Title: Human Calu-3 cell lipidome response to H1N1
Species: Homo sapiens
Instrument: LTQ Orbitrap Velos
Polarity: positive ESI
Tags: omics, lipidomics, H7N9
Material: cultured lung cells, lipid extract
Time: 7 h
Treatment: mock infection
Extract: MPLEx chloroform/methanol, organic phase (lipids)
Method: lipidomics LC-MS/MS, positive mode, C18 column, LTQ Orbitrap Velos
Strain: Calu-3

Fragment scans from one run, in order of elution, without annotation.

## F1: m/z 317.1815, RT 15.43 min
-----
	299.131   26.5
	197.110   7.6
	196.068   8.8
	195.052   20.2
	194.175   12.9
	193.130   5.7
	119.074   25.3
	118.025   100.0
	117.019   92.3
-----

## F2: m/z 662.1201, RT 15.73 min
-----
	644.376   4.4
	617.499   4.3
	575.191   4.9
	198.053   100.0
	170.074   22.8
-----

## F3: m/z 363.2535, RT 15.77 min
-----
	363.256   13.9
	346.256   6.4
	345.266   20.3
	305.103   5.1
	303.187   6.3
	265.127   23.4
	257.311   8.2
	247.072   100.0
	195.141   31.2
	177.164   4.5
	148.961   15.9
	99.075   31.1
	89.087   4.2
-----

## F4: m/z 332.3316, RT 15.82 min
-----
	332.334   100.0
	314.252   0.9
	290.224   1.9
	214.264   4.0
	212.212   19.1
	119.086   11.3
-----

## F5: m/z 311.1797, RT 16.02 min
-----
	293.359   10.7
	233.085   100.0
	219.131   8.5
	207.174   16.2
	205.157   18.3
	181.090   7.4
	167.027   11.5
	105.093   11.2
-----

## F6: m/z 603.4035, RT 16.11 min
-----
	595.035   9.4
	594.389   50.1
	586.435   11.5
	585.327   6.1
	559.232   6.6
	545.313   100.0
	543.181   4.9
	540.121   4.9
	518.455   24.0
	503.392   4.4
-----

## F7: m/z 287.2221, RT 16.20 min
-----
	270.166   4.5
	269.218   38.6
	259.204   4.3
	245.127   6.6
	241.161   6.3
	227.110   7.6
	177.032   100.0
-----

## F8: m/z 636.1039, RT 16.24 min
-----
	582.242   5.7
	580.229   100.0
	579.226   15.3
	573.066   7.7
	524.167   26.7
	392.078   4.2
	391.071   9.3
	184.073   26.0
	174.092   4.3
	112.076   4.6
-----

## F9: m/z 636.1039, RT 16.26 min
-----
	627.470   5.5
	619.229   76.9
	618.341   100.0
	604.502   9.1
	601.160   40.2
	600.463   7.7
	592.146   7.7
	580.285   60.4
	579.266   45.7
	577.077   8.5
	576.064   17.5
	575.272   6.7
	551.152   11.2
	184.024   7.8
-----

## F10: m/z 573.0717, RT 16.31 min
-----
	564.302   25.2
	556.247   25.9
	555.396   93.3
	554.570   30.3
	537.414   9.5
	529.105   11.2
	517.232   9.3
	514.725   14.4
	513.433   19.7
	512.750   16.3
	511.377   15.1
	488.164   8.3
	184.975   7.6
	183.963   100.0
-----

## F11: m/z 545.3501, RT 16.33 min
-----
	537.318   36.4
	528.369   84.5
	527.378   97.3
	523.488   21.2
	502.182   28.5
	501.213   29.9
	487.059   37.1
	486.291   24.2
	485.255   100.0
	460.153   22.4
	415.330   22.2
	283.333   31.1
	185.090   21.2
	184.077   28.0
-----

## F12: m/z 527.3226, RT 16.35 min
-----
	510.355   100.0
	509.296   11.9
	484.333   4.6
	454.241   31.4
	398.148   36.1
	191.082   33.8
-----

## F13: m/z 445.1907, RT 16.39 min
-----
	445.187   100.0
	427.227   3.5
	389.154   61.0
	353.243   4.9
	341.154   2.5
	335.167   43.1
	333.073   12.4
	279.094   7.5
	271.185   22.4
	241.184   16.0
	215.149   9.4
	159.053   4.3
-----

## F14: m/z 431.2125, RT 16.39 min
-----
	431.210   100.0
	320.919   4.1
	225.067   5.1
	225.044   14.1
	210.950   13.4
	208.953   24.6
	161.072   3.9
	117.070   9.0
	98.984   68.2
	95.026   3.3
-----

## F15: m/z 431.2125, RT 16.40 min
-----
	431.211   53.8
	413.120   10.8
	385.211   4.7
	375.171   6.4
	337.267   4.4
	320.921   100.0
	318.951   57.9
	311.217   4.2
	225.039   21.9
	210.915   4.3
	208.948   8.6
-----

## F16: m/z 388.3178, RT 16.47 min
-----
	333.061   7.0
	297.123   5.6
	269.247   100.0
	255.231   22.4
	223.051   32.3
	133.086   8.8
-----

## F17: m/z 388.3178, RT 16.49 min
-----
	371.290   100.0
	370.237   48.8
	343.312   9.0
	341.167   4.5
	333.192   12.1
	331.961   10.2
	329.154   6.8
	328.292   12.2
	325.202   4.7
	279.232   4.8
	269.219   73.2
	255.286   23.9
	254.285   8.8
-----

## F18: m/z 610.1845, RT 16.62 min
-----
	418.995   7.8
	415.036   8.8
	400.983   10.5
	355.070   100.0
	344.974   4.6
	299.061   19.7
	285.009   26.1
	281.050   14.4
	239.095   12.8
	221.084   26.3
	184.074   4.0
	149.045   18.0
-----

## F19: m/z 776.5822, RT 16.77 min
-----
	759.604   23.9
	758.678   16.5
	740.301   5.0
	735.086   5.7
	715.146   6.9
	699.740   6.6
	691.536   7.3
	680.791   5.9
	678.692   7.1
	676.305   5.4
	591.699   100.0
	267.087   6.9
	265.159   7.4
	184.045   6.3
-----

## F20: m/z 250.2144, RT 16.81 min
-----
	233.160   93.5
	232.207   83.5
	221.958   39.1
	205.112   11.9
	204.188   78.5
	194.038   16.1
	190.128   100.0
	162.094   31.6
	150.054   19.7
	147.106   12.3
	138.178   28.3
	135.051   13.4
	125.983   12.6
	95.088   25.2
-----

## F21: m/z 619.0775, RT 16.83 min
-----
	601.044   100.0
	573.152   56.1
	155.070   8.0
-----

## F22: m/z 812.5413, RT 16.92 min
-----
	795.492   5.5
	794.528   16.0
	776.359   6.0
	753.422   12.7
	752.369   5.0
	727.051   16.3
	725.492   100.0
	715.795   6.7
	714.595   69.6
	645.505   7.0
	627.620   54.4
	605.562   82.2
	454.172   8.4
	207.895   82.5
-----

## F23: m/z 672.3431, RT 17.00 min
-----
	663.547   4.2
	655.331   100.0
	653.761   6.6
	637.458   4.8
	628.400   4.5
	627.480   9.5
	612.335   5.0
	587.063   5.0
-----

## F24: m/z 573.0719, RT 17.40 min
-----
	564.046   6.4
	556.391   9.2
	555.384   100.0
	554.396   98.3
	516.973   7.2
	513.260   5.9
	511.338   6.7
	488.259   9.5
	373.205   5.9
	283.254   4.3
	184.991   9.4
	183.958   86.5
-----

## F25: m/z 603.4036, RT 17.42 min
-----
	594.636   17.5
	585.294   33.6
	573.917   8.6
	572.049   7.3
	558.798   9.8
	545.312   30.5
	543.367   11.0
	529.661   10.7
	518.367   100.0
	497.314   18.3
	451.233   6.1
	265.324   10.8
	263.230   11.9
	221.022   6.8
-----

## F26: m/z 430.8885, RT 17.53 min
-----
	413.232   5.5
	320.913   100.0
	318.913   55.6
	311.374   8.0
	210.988   4.8
	208.974   11.6
-----

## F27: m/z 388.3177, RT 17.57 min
-----
	379.392   4.8
	371.167   46.9
	370.315   31.8
	356.171   5.8
	353.345   5.7
	332.029   5.8
	328.260   12.2
	302.944   4.1
	270.019   4.1
	269.183   100.0
-----

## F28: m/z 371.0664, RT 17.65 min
-----
	355.084   100.0
	354.283   11.1
	353.218   40.2
	352.419   9.2
	329.042   61.7
	328.405   8.5
	310.947   8.4
	281.277   8.6
	268.214   9.1
	259.246   88.5
	241.053   27.1
	195.032   15.2
	147.048   19.3
	129.021   25.4
-----

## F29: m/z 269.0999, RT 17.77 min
-----
	252.268   5.0
	251.148   100.0
	237.152   9.6
	233.235   24.0
	227.254   7.3
	223.254   4.3
	219.235   4.2
	209.116   5.5
	187.039   5.5
	149.171   5.2
-----

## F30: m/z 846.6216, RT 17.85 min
-----
	828.911   46.9
	825.078   5.5
	808.407   5.0
	806.471   6.8
	762.010   10.5
	761.152   6.8
	759.545   19.5
	746.575   9.4
	661.654   100.0
	659.653   9.2
	612.804   6.2
	565.003   6.8
	564.342   6.4
	481.305   5.0
-----

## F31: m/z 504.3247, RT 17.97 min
-----
	495.910   4.7
	487.286   100.0
	486.441   9.3
	461.267   6.9
	363.322   12.5
-----

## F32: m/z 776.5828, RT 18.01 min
-----
	759.626   57.6
	758.619   49.5
	730.326   10.6
	727.859   16.8
	726.876   10.3
	717.248   9.8
	696.260   9.8
	691.464   28.4
	683.507   9.3
	599.579   10.4
	591.628   100.0
	572.431   11.1
	465.232   12.7
	184.023   12.6
-----

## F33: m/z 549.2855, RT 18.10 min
-----
	541.001   14.7
	532.382   27.1
	531.455   100.0
	530.694   18.2
	505.177   16.6
	493.262   30.0
	491.496   12.5
	490.889   13.1
	489.378   16.5
	471.302   10.8
	462.333   23.2
	461.214   11.0
	444.266   28.4
	443.384   9.6
-----

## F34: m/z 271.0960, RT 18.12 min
-----
	271.093   100.0
	241.916   1.6
	231.921   7.9
	189.110   1.1
	189.095   0.9
	166.797   1.0
	159.125   0.9
	134.948   1.0
	113.061   0.8
	97.956   1.1
-----

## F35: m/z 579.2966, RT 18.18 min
-----
	579.288   20.7
	562.358   4.2
	561.425   12.7
	560.508   4.8
	523.130   21.9
	521.360   10.6
	519.423   5.8
	465.155   100.0
	441.473   16.5
	409.213   4.7
-----

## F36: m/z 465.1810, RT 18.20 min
-----
	447.364   6.1
	446.346   4.5
	433.153   100.0
	409.124   60.0
	387.210   59.3
	258.986   12.3
-----

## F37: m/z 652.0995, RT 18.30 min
-----
	642.969   9.3
	635.168   100.0
	634.390   29.0
	633.441   22.4
	596.256   53.8
	595.411   79.8
	593.726   9.7
	591.588   26.8
	505.479   8.1
	463.537   11.0
	220.251   10.8
	219.187   44.6
	184.094   13.0
	171.089   12.0
-----

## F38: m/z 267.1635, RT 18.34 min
-----
	267.163   100.0
	237.921   2.6
	227.925   11.7
	224.979   34.7
	98.984   1.4
-----

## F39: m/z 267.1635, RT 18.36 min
-----
	250.144   7.4
	249.166   100.0
	239.231   8.2
	235.295   8.6
	231.232   21.5
	221.233   8.5
	211.189   18.3
	207.130   7.1
	195.240   5.2
	193.213   5.0
	169.207   13.4
	155.168   5.0
	137.088   9.2
-----

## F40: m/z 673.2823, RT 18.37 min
-----
	617.218   65.9
	561.156   100.0
	505.094   23.0
	387.148   19.7
	331.086   16.3
	198.992   6.2
-----

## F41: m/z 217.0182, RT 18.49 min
-----
	199.048   37.0
	175.947   5.5
	175.061   7.9
	173.099   33.5
	158.087   4.6
	157.147   100.0
	155.057   29.4
	111.044   4.2
-----

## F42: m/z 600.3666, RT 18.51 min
-----
	583.536   6.3
	582.464   12.4
	542.404   7.3
	184.010   100.0
-----

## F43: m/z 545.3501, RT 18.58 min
-----
	489.216   100.0
	486.267   84.6
	485.264   13.1
	357.122   4.8
	340.293   6.3
	146.982   16.0
	105.110   7.8
	104.107   40.1
-----

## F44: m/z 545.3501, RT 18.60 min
-----
	528.232   4.9
	527.321   10.9
	490.211   4.2
	489.202   100.0
	486.276   43.0
	485.270   11.6
-----

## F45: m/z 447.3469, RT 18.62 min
-----
	430.248   10.0
	429.278   22.7
	391.128   100.0
	387.268   7.0
	307.252   7.5
	289.122   15.3
	287.193   4.1
	253.161   5.2
	231.075   18.0
	161.092   6.2
	141.073   9.5
-----

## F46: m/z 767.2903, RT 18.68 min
-----
	767.289   76.7
	433.120   100.0
	417.089   5.9
	415.109   21.4
	399.078   47.4
	273.180   10.7
-----

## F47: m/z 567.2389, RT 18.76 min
-----
	509.278   100.0
	308.226   7.5
	295.194   12.7
	285.174   16.0
	277.183   15.3
	267.162   9.3
	184.073   29.4
-----

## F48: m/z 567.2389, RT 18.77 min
-----
	549.106   11.7
	509.313   100.0
	507.243   4.9
-----

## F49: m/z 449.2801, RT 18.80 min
-----
	432.356   7.8
	431.312   33.3
	417.192   30.6
	407.274   11.7
	393.160   23.5
	391.225   10.3
	365.077   4.6
	361.357   4.0
	255.057   32.5
	242.962   100.0
	193.153   8.0
	147.009   4.7
-----

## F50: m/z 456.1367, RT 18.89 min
-----
	456.136   8.7
	433.120   100.0
	417.089   7.4
	415.108   6.8
	399.078   58.0
-----

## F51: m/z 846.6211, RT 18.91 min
-----
	841.821   5.7
	761.527   13.5
	643.925   6.2
	513.086   18.5
	495.075   100.0
	491.252   6.0
	479.042   29.8
	448.936   5.8
	433.119   26.1
	417.087   8.9
	399.077   68.4
	190.899   5.9
	184.073   64.1
	125.001   6.5
-----

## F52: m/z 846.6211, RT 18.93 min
-----
	828.664   40.6
	800.621   15.8
	787.864   20.5
	786.593   9.5
	761.585   8.2
	759.754   11.5
	748.703   17.9
	687.624   8.2
	679.637   8.5
	661.631   100.0
	618.244   23.9
	517.587   16.5
	495.036   78.7
	330.014   6.8
-----

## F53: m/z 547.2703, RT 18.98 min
-----
	530.435   65.6
	529.462   80.6
	528.539   18.0
	520.325   10.6
	518.181   16.0
	503.215   13.9
	491.193   100.0
	489.284   16.1
	487.392   36.6
	486.391   9.4
	459.874   8.6
	433.447   11.4
	427.191   11.6
	318.924   10.4
-----

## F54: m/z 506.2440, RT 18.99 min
-----
	489.207   100.0
	488.220   9.8
	433.227   7.1
	365.266   11.0
	250.212   7.2
-----

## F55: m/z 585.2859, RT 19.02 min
-----
	576.329   10.8
	568.362   50.4
	567.378   100.0
	541.429   9.4
	540.378   24.4
	529.194   11.9
	528.256   12.5
	527.356   16.2
	525.210   10.8
	500.279   12.8
	357.335   12.5
	356.276   40.0
	220.131   11.9
	195.118   10.5
-----

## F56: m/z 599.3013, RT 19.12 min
-----
	572.931   6.0
	559.796   4.4
	533.318   4.9
	285.172   10.2
	273.181   32.5
	271.085   5.7
	219.174   100.0
	211.010   5.3
	206.755   5.0
	184.074   12.8
	163.112   70.0
	107.049   17.0
	106.884   4.7
	94.026   4.8
-----

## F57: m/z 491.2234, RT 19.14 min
-----
	491.219   100.0
	450.893   8.0
	435.159   25.0
	434.162   5.3
	379.097   39.1
	378.094   24.7
	377.092   5.8
	323.035   11.7
	322.032   8.3
	321.032   5.4
	263.017   4.1
	184.073   12.4
	147.021   3.9
	114.925   3.5
-----

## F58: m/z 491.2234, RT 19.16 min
-----
	474.998   13.6
	473.327   9.3
	455.216   4.2
	435.132   100.0
	434.115   21.1
	433.167   4.6
	431.090   5.7
	402.998   4.2
	379.152   26.3
	378.198   11.5
-----

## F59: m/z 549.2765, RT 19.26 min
-----
	540.487   24.8
	532.482   10.0
	531.332   100.0
	530.298   25.9
	505.110   14.1
	491.161   14.7
	490.385   12.6
	489.067   27.6
	462.396   27.5
	461.404   18.4
	444.368   51.7
	443.329   13.3
	433.236   10.6
	183.936   21.1
-----

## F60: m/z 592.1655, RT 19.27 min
-----
	513.086   34.4
	495.076   100.0
	479.044   47.5
	439.013   5.2
-----
